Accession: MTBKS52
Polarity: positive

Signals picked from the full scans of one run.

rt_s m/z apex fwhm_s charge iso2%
640 730.289 2.2e1 4 - -
641 261.224 1.7e1 3 - -
641 243.896 1.1e1 6 - -
642 113.014 1.2e1 5 - -
642 101.011 8.7e0 3 - -
643 102.096 2.1e1 10 - -
643 112.963 1.4e1 3 - -
643 100.010 7.1e0 6 - -
643 156.004 7.1e0 6 - -
644 182.986 3.5e1 6 - -
645 186.962 3.4e1 5 - -
645 102.034 6.1e0 4 - -
645 571.223 5.1e0 4 - -
646 695.394 1.8e1 4 - -
646 102.130 7.1e0 5 - -
646 256.917 6.1e0 5 - -
646 141.000 1.8e1 7 - -
647 154.997 3.3e1 5 - -
647 184.988 2.6e1 8 - -
647 169.982 1.3e1 9 - -
647 700.354 1.2e1 4 - -
647 497.304 5.1e0 3 - -
647 145.959 1.2e1 5 - -
647 101.509 5.1e0 6 - -
648 201.011 2.1e1 5 - -
648 100.018 1.0e1 5 - -
648 158.003 8.9e0 5 - -
649 159.975 9.1e0 8 - -
650 130.967 2.1e1 4 - -
651 115.968 2.3e1 8 - -
651 278.227 1.6e1 5 - -
651 100.012 1.0e1 10 - -
652 142.994 5.8e0 6 - -
652 163.993 5.1e0 7 - -
653 128.958 2.6e1 7 - -
653 113.020 1.5e1 4 - -
654 110.516 6.1e0 4 - -
654 182.984 3.2e1 6 - -
654 185.991 1.3e1 7 - -
655 154.998 3.1e1 4 - -
